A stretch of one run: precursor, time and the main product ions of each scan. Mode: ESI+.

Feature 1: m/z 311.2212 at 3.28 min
105.0701 = 53
107.0857 = 95
109.1013 = 43
119.0855 = 31
121.1012 = 25
123.0806 = 52
125.0961 = 78
127.0754 = 25
127.1117 = 91
133.1011 = 39
135.1165 = 27
137.0960 = 21
147.1167 = 36
149.0960 = 33
151.1115 = 27
155.1063 = 62
159.1166 = 23
165.1271 = 44
171.1163 = 20
175.1479 = 85
189.1270 = 72
193.1584 = 100
207.1379 = 20
211.1686 = 34
217.1583 = 21
257.1898 = 20
275.1997 = 53
293.2100 = 40

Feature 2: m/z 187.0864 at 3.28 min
109.1014 = 6
123.1167 = 1
132.0443 = 6
145.1009 = 1
147.0677 = 100
160.0755 = 21
187.0865 = 30

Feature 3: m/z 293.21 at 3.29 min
105.0702 = 64
107.0858 = 100
109.1014 = 32
119.0857 = 56
121.1012 = 34
123.0806 = 67
125.0961 = 57
127.1118 = 94
131.0854 = 30
133.1012 = 41
135.1169 = 41
137.0960 = 56
145.1009 = 33
147.1167 = 50
149.0960 = 64
151.1115 = 63
155.1064 = 42
159.1167 = 29
163.1113 = 40
165.1272 = 43
175.1478 = 52
177.1272 = 33
189.1272 = 56
193.1585 = 43
229.0739 = 31
247.0851 = 59
275.2002 = 79
293.2098 = 54

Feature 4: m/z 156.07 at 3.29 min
100.0477 = 5
100.0841 = 26
102.0634 = 3
109.1014 = 13
110.0306 = 2
110.0716 = 30
110.1047 = 100
112.0836 = 3
113.0595 = 4
113.9639 = 4
114.0632 = 10
114.9652 = 3
120.0890 = 38
124.0463 = 3
128.1147 = 20
133.0517 = 4
138.0994 = 37

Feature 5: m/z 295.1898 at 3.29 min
107.0857 = 5
109.0650 = 3
119.0855 = 4
121.0649 = 5
121.1012 = 12
123.0803 = 5
125.0597 = 25
127.1117 = 23
135.1167 = 5
145.1009 = 3
147.1169 = 3
149.0958 = 4
151.1115 = 3
155.1065 = 9
161.0954 = 3
163.1114 = 17
165.1273 = 3
173.0959 = 5
179.1065 = 4
181.1219 = 16
183.1378 = 4
191.1064 = 22
197.1169 = 3
209.1169 = 100
241.1587 = 3
259.1686 = 4
277.1794 = 6
295.1876 = 7

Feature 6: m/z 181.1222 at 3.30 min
105.0338 = 12
105.0704 = 15
107.0493 = 18
107.0858 = 58
109.0647 = 9
109.1016 = 11
111.0443 = 15
111.9686 = 5
117.0701 = 20
119.0855 = 11
121.0649 = 39
121.1013 = 74
123.0809 = 21
125.0599 = 13
135.0804 = 100
135.1167 = 78
137.0595 = 11
139.0752 = 11
139.1117 = 16
139.9817 = 47
145.1011 = 39
149.0597 = 11
153.1267 = 6
163.0752 = 60
163.1114 = 99
163.1481 = 14
171.0653 = 12
181.1219 = 96

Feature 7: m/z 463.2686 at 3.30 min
105.0700 = 20
107.0494 = 20
107.0858 = 33
109.0288 = 18
109.1015 = 23
119.0856 = 44
121.1012 = 45
127.0390 = 31
133.1009 = 30
135.1166 = 19
139.0751 = 14
145.1009 = 22
147.0798 = 9
147.1168 = 24
149.1324 = 11
159.1163 = 22
160.0757 = 28
161.1321 = 22
171.1165 = 12
173.1323 = 11
185.1326 = 10
187.1118 = 10
187.1478 = 11
189.1633 = 32
227.1790 = 12
255.2101 = 26
283.2048 = 12
463.2677 = 100

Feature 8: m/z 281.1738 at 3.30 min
107.0493 = 13
107.0857 = 13
109.1015 = 10
119.0857 = 11
123.0806 = 13
125.0962 = 12
127.1117 = 100
131.0853 = 11
133.1010 = 15
135.0801 = 19
137.0958 = 18
147.0438 = 38
147.1165 = 11
149.0958 = 14
151.1116 = 16
155.1064 = 45
159.0804 = 22
173.0961 = 13
177.0908 = 52
183.1014 = 12
195.1011 = 46
205.0857 = 13
211.0754 = 34
221.1532 = 13
227.1425 = 10
245.1535 = 28
263.1642 = 19
281.1720 = 94

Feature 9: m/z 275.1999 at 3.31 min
105.0701 = 25
107.0860 = 14
109.0651 = 6
119.0858 = 23
121.1013 = 12
131.0856 = 13
133.1012 = 38
135.0804 = 6
135.1166 = 5
145.1008 = 22
147.0802 = 6
147.1164 = 41
149.0958 = 13
157.1013 = 6
159.1172 = 18
161.0959 = 7
161.1323 = 12
171.1167 = 16
173.1318 = 6
175.1111 = 5
177.1271 = 17
183.1167 = 5
189.1270 = 73
215.1794 = 9
217.1588 = 6
239.1789 = 6
257.1894 = 21
275.2001 = 100

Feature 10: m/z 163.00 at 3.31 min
103.0544 = 2
105.0337 = 78
107.0858 = 1
116.9663 = 16
117.0698 = 1
119.0491 = 2
131.0490 = 5
139.9819 = 100
145.0648 = 2
145.1008 = 1

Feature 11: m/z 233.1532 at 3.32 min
103.0546 = 5
105.0702 = 2
107.0860 = 3
109.1015 = 6
117.0698 = 5
119.0854 = 4
131.0491 = 22
131.0854 = 3
133.1010 = 5
137.0596 = 35
145.0645 = 22
145.1007 = 2
147.1163 = 3
151.0752 = 6
159.0801 = 8
159.1167 = 6
163.0751 = 100
171.1167 = 2
173.0962 = 4
173.1323 = 9
175.1110 = 2
177.0907 = 45
191.1061 = 7
201.1268 = 14
215.0706 = 2
215.1425 = 5
215.1785 = 2
233.1531 = 59

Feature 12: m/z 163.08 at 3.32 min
105.0338 = 100
116.9663 = 10
117.0698 = 1
119.0492 = 1
131.0491 = 3
139.9820 = 75
145.0646 = 2

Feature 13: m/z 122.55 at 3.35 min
100.0249 = 20
105.0336 = 20
105.0700 = 6
116.9663 = 100
117.9248 = 5
117.9662 = 35
118.0343 = 5

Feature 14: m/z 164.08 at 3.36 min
105.0337 = 43
106.0371 = 100
113.9638 = 2
116.9663 = 7
117.9662 = 12
139.9820 = 16
140.9819 = 51
164.0786 = 61

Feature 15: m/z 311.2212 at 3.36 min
105.0701 = 54
107.0857 = 96
109.1014 = 39
119.0856 = 27
121.1012 = 21
123.0805 = 52
125.0961 = 78
127.0754 = 19
127.1117 = 78
133.1011 = 35
135.0803 = 16
135.1166 = 28
137.0958 = 23
147.1167 = 34
149.0959 = 28
151.1115 = 29
155.1066 = 50
165.1273 = 38
171.1165 = 17
175.1478 = 76
177.1270 = 17
189.1271 = 57
193.1584 = 100
207.1376 = 17
211.1686 = 43
257.1889 = 16
275.2001 = 46
293.2099 = 33

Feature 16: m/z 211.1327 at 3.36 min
101.0600 = 29
105.0337 = 17
105.0701 = 31
107.0858 = 20
109.0649 = 8
109.1014 = 10
113.0599 = 41
119.0856 = 25
121.1013 = 10
123.1169 = 12
125.0597 = 7
125.0961 = 100
127.1116 = 11
129.0547 = 7
133.1011 = 66
135.1167 = 25
137.0959 = 7
147.1167 = 40
149.0595 = 33
151.1116 = 12
153.0911 = 10
157.1010 = 22
165.1274 = 13
175.1115 = 40
175.1479 = 24
193.1221 = 27
193.1585 = 9
211.1322 = 9

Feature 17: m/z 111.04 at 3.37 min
111.0266 = 15
111.0443 = 64
111.0806 = 100

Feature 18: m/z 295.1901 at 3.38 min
107.0858 = 6
109.1014 = 3
119.0855 = 4
121.0650 = 4
121.1013 = 12
123.0803 = 4
125.0598 = 23
125.0959 = 3
127.1118 = 20
133.1013 = 3
135.1166 = 6
145.1010 = 5
147.1168 = 4
149.0962 = 3
149.1324 = 4
155.1064 = 9
163.1116 = 17
165.1274 = 3
173.0958 = 4
179.1062 = 4
181.1221 = 16
183.1380 = 3
191.1064 = 20
197.1170 = 3
209.1170 = 100
259.1685 = 4
277.1794 = 5
295.1874 = 5

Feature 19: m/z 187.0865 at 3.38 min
109.1013 = 1
132.0443 = 6
145.1009 = 1
147.0677 = 100
160.0755 = 21
187.0864 = 33

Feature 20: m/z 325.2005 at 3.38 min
107.0860 = 18
109.0651 = 21
109.1018 = 13
119.0853 = 11
121.0650 = 13
121.1007 = 11
123.0803 = 20
125.0961 = 12
127.0387 = 10
131.0851 = 8
133.1005 = 9
135.0806 = 17
137.0590 = 11
137.0962 = 14
141.0901 = 11
145.0489 = 9
147.1160 = 8
149.0962 = 15
153.0902 = 9
163.1110 = 10
165.0902 = 9
167.1058 = 11
175.0744 = 11
177.0900 = 9
271.1691 = 14
289.1791 = 30
307.1871 = 20
325.1964 = 100

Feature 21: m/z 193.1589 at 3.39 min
105.0701 = 17
107.0857 = 24
109.0650 = 3
109.1016 = 5
111.0804 = 1
118.9632 = 2
119.0856 = 23
121.1012 = 5
123.0803 = 5
123.1170 = 6
133.0650 = 5
133.1011 = 56
135.0809 = 1
135.1167 = 100
137.0961 = 6
141.9789 = 3
147.0803 = 3
147.1168 = 16
151.1115 = 4
157.1007 = 3
161.0597 = 8
165.1269 = 3
169.9737 = 6
175.0752 = 1
175.1118 = 11
175.1479 = 54
184.0930 = 3
193.1584 = 35

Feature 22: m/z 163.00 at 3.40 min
105.0338 = 100
139.9820 = 11

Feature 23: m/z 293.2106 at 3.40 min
105.0702 = 72
107.0858 = 100
109.0649 = 27
109.1014 = 39
119.0857 = 60
121.1013 = 45
123.0806 = 90
125.0961 = 87
127.1117 = 92
131.0855 = 32
133.1011 = 49
135.1166 = 39
137.0962 = 28
145.1011 = 36
147.1167 = 46
149.0959 = 64
151.1115 = 39
155.1066 = 44
159.1165 = 36
163.1118 = 46
165.1271 = 36
175.1479 = 56
189.1271 = 73
193.1585 = 37
207.1015 = 28
257.1910 = 30
275.2001 = 100
293.2099 = 45

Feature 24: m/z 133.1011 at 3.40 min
103.0545 = 1
105.0702 = 98
115.0543 = 2
117.0703 = 1
131.0854 = 5
133.1012 = 100

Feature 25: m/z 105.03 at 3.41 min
103.0546 = 2
105.0338 = 100

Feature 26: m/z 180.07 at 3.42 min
105.0338 = 100
106.0371 = 4
112.9914 = 2
115.0069 = 7
133.0171 = 21
151.0272 = 8
173.0482 = 4
174.9849 = 3
175.0277 = 1

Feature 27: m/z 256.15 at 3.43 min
105.0338 = 39
122.1047 = 1
149.0598 = 2
163.0751 = 100
167.0705 = 8
168.0733 = 15
210.1500 = 1

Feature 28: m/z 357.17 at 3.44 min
103.0547 = 1
115.0539 = 1
117.0700 = 5
125.0966 = 1
131.0491 = 12
137.0596 = 89
145.0647 = 39
151.0755 = 2
162.0676 = 7
163.0752 = 24
165.0906 = 2
177.0908 = 100
189.0907 = 2
198.1852 = 3

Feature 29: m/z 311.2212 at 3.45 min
105.0703 = 10
107.0858 = 23
109.0649 = 10
109.1015 = 16
111.0805 = 9
119.0856 = 13
121.1015 = 13
123.0806 = 18
125.0599 = 8
125.0962 = 100
127.1116 = 13
131.0853 = 8
133.1009 = 14
135.1167 = 7
137.0960 = 9
145.1010 = 8
147.1166 = 9
149.0595 = 9
149.0959 = 13
151.1115 = 8
153.0908 = 10
155.1062 = 9
163.1116 = 12
165.1271 = 10
181.1224 = 13
189.1281 = 8
275.2002 = 22
293.2104 = 13

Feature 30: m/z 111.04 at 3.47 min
109.6882 = 3
111.0265 = 19
111.0443 = 81
111.0806 = 100

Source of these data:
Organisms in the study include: Homo sapiens, Felis catus
Instrument: qExactive
Study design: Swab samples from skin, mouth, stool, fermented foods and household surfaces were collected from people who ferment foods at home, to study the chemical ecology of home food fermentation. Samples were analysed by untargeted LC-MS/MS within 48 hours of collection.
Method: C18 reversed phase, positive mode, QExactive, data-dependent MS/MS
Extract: 70% methanol swab extract
Title: Fermentation Festival Samples GNPS
Keywords: Fermentation
